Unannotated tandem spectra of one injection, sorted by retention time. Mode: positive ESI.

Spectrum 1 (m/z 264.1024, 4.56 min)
(70.0644, 69)|(91.0538, 88)|(120.0820, 111)|(142.0414, 79)|(151.0479, 94)|(182.0508, 200)|(199.0643, 88)|(217.0771, 179)|(218.0806, 86)|(219.0916, 86)|(262.0986, 452)|(264.1028, 1000)

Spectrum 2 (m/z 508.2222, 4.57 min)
(245.1302, 36)|(264.1035, 472)|(265.1046, 26)|(267.1115, 1000)|(268.1140, 45)|(283.0751, 25)|(291.1460, 44)|(301.0863, 20)|(386.1618, 43)|(386.6645, 28)

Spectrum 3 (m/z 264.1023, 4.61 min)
(91.0537, 113)|(120.0818, 94)|(134.0473, 310)|(142.0418, 80)|(160.0522, 100)|(165.0242, 95)|(182.0505, 1000)|(190.0577, 76)|(199.0646, 150)|(217.0785, 161)|(245.1286, 85)|(248.0974, 93)|(262.0989, 408)|(264.1036, 947)

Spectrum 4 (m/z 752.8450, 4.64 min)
(264.1031, 1000)|(265.1055, 70)|(266.0996, 25)|(386.1642, 134)|(386.6645, 70)|(508.2236, 136)|(508.7258, 78)|(509.2261, 29)

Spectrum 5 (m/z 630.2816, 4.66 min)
(245.1302, 26)|(264.1031, 1000)|(265.1058, 60)|(266.1001, 25)|(386.1628, 261)|(386.6645, 112)|(387.1653, 41)

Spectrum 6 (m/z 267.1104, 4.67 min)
(107.0351, 8)|(134.0468, 104)|(140.0286, 10)|(152.0587, 10)|(165.0235, 40)|(167.0266, 13)|(182.0500, 368)|(183.0515, 41)|(184.0459, 21)|(205.0555, 10)|(231.0689, 8)|(248.0978, 36)|(267.1110, 1000)

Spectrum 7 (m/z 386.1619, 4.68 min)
(120.0806, 67)|(245.1304, 110)|(264.1033, 1000)|(283.0756, 176)|(301.0885, 151)|(319.0958, 54)

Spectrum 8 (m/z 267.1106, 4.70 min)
(109.0511, 18)|(134.0470, 235)|(135.0494, 27)|(152.0581, 18)|(165.0241, 90)|(182.0507, 840)|(183.0518, 76)|(184.0467, 51)|(231.0701, 19)|(248.0980, 56)|(267.1118, 1000)

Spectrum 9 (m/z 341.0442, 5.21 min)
(123.0661, 225)|(215.0933, 118)|(216.1014, 117)|(231.0892, 98)|(245.1006, 54)|(323.0137, 339)|(324.0172, 99)|(325.0117, 548)|(326.0173, 111)|(339.0444, 596)|(341.0422, 1000)

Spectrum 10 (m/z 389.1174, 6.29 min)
(122.0579, 35)|(138.0652, 52)|(139.0844, 166)|(157.0416, 29)|(238.1049, 102)|(389.1174, 1000)

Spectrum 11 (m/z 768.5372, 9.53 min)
(376.2594, 426)|(377.2628, 101)|(393.2859, 160)|(394.2869, 44)|(395.2348, 23)|(398.2414, 1000)|(582.8568, 22)

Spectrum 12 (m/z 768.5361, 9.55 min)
(376.2602, 448)|(377.2637, 100)|(393.2861, 169)|(394.2890, 53)|(395.2330, 24)|(398.2420, 1000)|(582.8592, 21)

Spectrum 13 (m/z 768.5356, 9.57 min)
(376.2601, 439)|(377.2635, 111)|(393.2866, 157)|(394.2882, 46)|(395.2340, 66)|(398.2419, 1000)|(399.2456, 20)|(404.2391, 27)|(582.8575, 43)|(583.3614, 27)

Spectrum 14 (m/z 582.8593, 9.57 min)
(376.2579, 38)|(395.2336, 1000)|(395.7348, 457)|(396.2372, 133)|(396.7367, 44)|(404.2394, 468)|(404.7419, 244)|(405.2426, 60)|(582.8575, 564)

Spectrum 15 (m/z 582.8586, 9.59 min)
(376.2638, 43)|(395.2336, 1000)|(395.7356, 516)|(396.2365, 133)|(404.2403, 508)|(404.7416, 226)|(405.2411, 77)|(582.8583, 599)

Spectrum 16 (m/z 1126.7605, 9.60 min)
(376.2603, 1000)|(377.2641, 223)|(378.2657, 24)|(394.2724, 35)|(751.5116, 239)|(752.5143, 103)

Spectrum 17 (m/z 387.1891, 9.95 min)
(71.0489, 50)|(83.0488, 86)|(119.0502, 402)|(175.0171, 1000)|(176.0226, 71)|(227.0476, 51)|(275.0707, 56)|(331.1331, 709)|(332.1370, 81)

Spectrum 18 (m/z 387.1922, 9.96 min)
(71.0491, 33)|(83.0493, 100)|(101.0614, 42)|(119.0503, 156)|(147.1184, 56)|(175.0170, 1000)|(176.0217, 40)|(227.0479, 51)|(231.0799, 58)|(275.0712, 60)|(331.1330, 693)|(332.1373, 126)|(387.1949, 611)

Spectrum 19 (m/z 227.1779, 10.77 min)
(79.0545, 44)|(81.0690, 74)|(95.0856, 89)|(104.0493, 47)|(106.0647, 39)|(107.0860, 46)|(109.1018, 44)|(122.0600, 47)|(150.0556, 1000)|(151.0590, 126)

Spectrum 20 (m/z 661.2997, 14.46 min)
(455.1352, 289)|(605.2416, 130)|(606.2429, 50)|(661.3008, 1000)

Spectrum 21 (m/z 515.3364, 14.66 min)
(85.1005, 71)|(112.0281, 416)|(131.0014, 286)|(197.0817, 438)|(198.0845, 52)|(223.0490, 271)|(231.1429, 60)|(295.1947, 253)|(313.2060, 173)|(331.2172, 99)|(350.2576, 1000)|(350.7596, 393)|(351.2605, 115)|(387.2413, 70)

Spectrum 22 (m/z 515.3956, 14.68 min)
(112.0284, 348)|(131.0021, 155)|(197.0806, 105)|(223.0490, 305)|(231.1434, 393)|(240.1486, 68)|(295.1946, 237)|(313.2057, 165)|(331.2151, 87)|(350.2576, 1000)|(350.7592, 443)|(351.2603, 126)|(387.2421, 211)|(515.3945, 394)

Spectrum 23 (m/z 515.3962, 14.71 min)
(85.1007, 60)|(112.0281, 280)|(131.0022, 126)|(223.0497, 239)|(231.1435, 460)|(240.1484, 60)|(295.1945, 221)|(313.2058, 135)|(331.2168, 75)|(350.2576, 1000)|(350.7589, 370)|(351.2607, 91)|(387.2415, 188)|(515.3947, 348)

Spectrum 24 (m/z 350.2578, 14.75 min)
(85.1013, 94)|(112.0281, 345)|(112.9908, 112)|(131.0016, 762)|(149.0122, 146)|(223.0491, 171)|(231.1450, 76)|(239.2361, 75)|(295.1939, 648)|(313.2049, 301)|(313.2735, 125)|(331.2154, 217)|(332.2159, 73)|(350.2574, 1000)

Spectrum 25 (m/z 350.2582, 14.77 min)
(131.0018, 552)|(295.1949, 639)|(313.2061, 255)|(350.2570, 1000)

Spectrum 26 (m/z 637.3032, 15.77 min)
(83.0487, 46)|(147.1168, 183)|(239.0470, 102)|(295.1094, 34)|(337.0237, 672)|(338.0275, 77)|(393.0857, 519)|(394.0898, 77)|(469.1161, 86)|(525.1792, 191)|(526.1826, 64)|(581.2414, 302)|(582.2444, 89)|(637.3028, 1000)

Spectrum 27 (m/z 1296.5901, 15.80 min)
(637.3038, 77)|(659.2853, 1000)|(660.2885, 352)|(661.2930, 75)|(974.9352, 42)|(977.4344, 113)|(977.9354, 130)|(978.4387, 75)|(1292.5793, 50)|(1293.0809, 117)|(1293.5852, 116)|(1294.0900, 96)|(1294.5905, 83)|(1296.5887, 368)

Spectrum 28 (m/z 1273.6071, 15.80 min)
(525.1788, 26)|(581.2413, 415)|(582.2449, 131)|(583.2479, 22)|(637.3043, 1000)|(638.3077, 359)|(639.3105, 65)|(1273.6041, 449)

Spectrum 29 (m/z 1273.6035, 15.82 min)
(581.2417, 141)|(582.2452, 42)|(637.3043, 1000)|(638.3080, 351)|(639.3109, 63)|(1273.6035, 380)

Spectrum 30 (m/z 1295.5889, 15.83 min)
(637.3040, 122)|(638.3074, 56)|(659.2858, 1000)|(660.2891, 346)|(661.2914, 72)|(974.9483, 47)|(975.4548, 38)|(977.4345, 113)|(977.9350, 124)|(978.4379, 66)|(1292.5759, 58)|(1293.0839, 128)|(1293.5869, 144)|(1295.5846, 401)

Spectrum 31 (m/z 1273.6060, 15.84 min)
(581.2424, 141)|(582.2458, 46)|(637.3043, 1000)|(638.3079, 350)|(639.3106, 67)|(1273.6038, 479)

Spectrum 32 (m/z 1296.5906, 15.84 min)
(637.3043, 78)|(638.3087, 35)|(659.2855, 1000)|(660.2893, 368)|(661.2918, 84)|(977.4338, 164)|(977.9352, 165)|(978.4363, 98)|(978.9388, 45)|(1293.0885, 47)|(1293.5924, 44)|(1294.1033, 45)|(1294.5977, 36)|(1296.5875, 388)

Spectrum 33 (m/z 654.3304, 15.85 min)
(147.1174, 97)|(239.0476, 60)|(337.0244, 289)|(393.0864, 384)|(394.0891, 67)|(469.1173, 50)|(525.1798, 263)|(526.1814, 60)|(581.2412, 425)|(582.2440, 148)|(637.3027, 1000)|(638.3073, 381)|(639.3105, 81)|(652.5656, 34)

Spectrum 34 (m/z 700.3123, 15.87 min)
(95.0848, 33)|(109.1007, 25)|(563.5017, 238)|(659.2853, 1000)|(660.2885, 390)|(661.2920, 54)

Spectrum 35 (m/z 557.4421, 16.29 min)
(95.0853, 77)|(112.0282, 377)|(131.0022, 105)|(223.0485, 313)|(245.1589, 776)|(254.1654, 115)|(323.2257, 235)|(341.2370, 184)|(359.2478, 77)|(378.2886, 1000)|(378.7906, 465)|(379.2917, 133)|(415.2730, 232)|(557.4409, 779)

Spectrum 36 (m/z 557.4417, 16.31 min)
(85.1006, 78)|(95.0865, 80)|(112.0278, 406)|(131.0015, 140)|(223.0495, 323)|(245.1594, 854)|(254.1656, 109)|(323.2247, 251)|(341.2357, 172)|(378.2885, 1000)|(378.7909, 385)|(379.2917, 140)|(415.2727, 282)|(557.4407, 727)

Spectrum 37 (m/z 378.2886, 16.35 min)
(85.1005, 88)|(112.0278, 345)|(131.0018, 630)|(149.0125, 145)|(223.0489, 191)|(267.2712, 117)|(323.2261, 369)|(324.2297, 111)|(341.2377, 323)|(341.3040, 110)|(359.2478, 192)|(378.2882, 1000)

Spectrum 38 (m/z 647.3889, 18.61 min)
(95.0855, 56)|(109.1008, 44)|(507.4413, 257)|(508.4435, 85)|(647.3907, 1000)

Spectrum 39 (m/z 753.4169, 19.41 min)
(101.0712, 198)|(119.0855, 75)|(120.0900, 38)|(753.4174, 1000)

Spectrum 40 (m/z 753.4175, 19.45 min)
(101.0707, 1000)|(102.0728, 62)|(119.0866, 51)|(753.4143, 302)

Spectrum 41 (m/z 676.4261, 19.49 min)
(419.1841, 41)|(676.4258, 1000)

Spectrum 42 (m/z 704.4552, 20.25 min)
(95.0851, 37)|(109.1019, 28)|(119.0857, 21)|(419.1839, 29)|(563.5002, 72)|(565.4830, 64)|(702.4669, 54)|(704.4563, 1000)

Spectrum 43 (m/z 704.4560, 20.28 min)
(95.0852, 40)|(97.1014, 33)|(109.1016, 31)|(119.0867, 34)|(313.2731, 48)|(563.5055, 93)|(564.5049, 34)|(565.4816, 117)|(702.4651, 92)|(704.4578, 1000)

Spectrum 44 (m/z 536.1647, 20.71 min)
(73.0459, 348)|(147.0660, 576)|(149.0454, 378)|(221.0856, 145)|(281.0516, 1000)|(282.0520, 219)|(283.0492, 118)|(299.0627, 613)|(300.0633, 185)|(326.9667, 151)|(344.9780, 102)|(503.1084, 249)|(519.1398, 130)|(536.1644, 119)

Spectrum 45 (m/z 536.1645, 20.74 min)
(73.0457, 275)|(147.0661, 497)|(149.0454, 352)|(221.0855, 132)|(281.0521, 1000)|(282.0523, 213)|(283.0490, 103)|(299.0621, 583)|(300.0629, 117)|(326.9668, 139)|(503.1066, 229)|(504.1078, 109)|(519.1377, 176)|(536.1631, 133)

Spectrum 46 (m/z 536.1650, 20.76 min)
(73.0458, 305)|(147.0662, 519)|(149.0456, 366)|(221.0851, 128)|(281.0517, 1000)|(282.0524, 250)|(299.0626, 577)|(300.0640, 124)|(326.9668, 160)|(344.9780, 111)|(503.1064, 240)|(504.1075, 106)|(519.1387, 141)|(536.1645, 139)

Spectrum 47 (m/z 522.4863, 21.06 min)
(81.0693, 79)|(83.0846, 76)|(95.0849, 164)|(97.0995, 57)|(109.1004, 129)|(226.2540, 123)|(238.2539, 1000)|(239.2570, 198)|(272.2607, 48)|(284.2592, 725)|(285.2625, 105)|(522.4868, 255)

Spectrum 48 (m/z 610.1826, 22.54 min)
(73.0460, 783)|(147.0659, 340)|(149.0457, 321)|(221.0846, 486)|(239.0960, 260)|(266.9999, 498)|(281.0523, 527)|(285.0096, 334)|(299.0627, 336)|(355.0703, 1000)|(356.0721, 331)|(357.0691, 109)|(400.9852, 158)|(610.1834, 806)

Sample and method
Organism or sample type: Burkholderia
Acquired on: impact
This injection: medium: LB; extract: ethyl acetate; time: 48 h; strain: Burkholderia thailandensis E264
Study: Burkholderia trimethoprim LB
Repository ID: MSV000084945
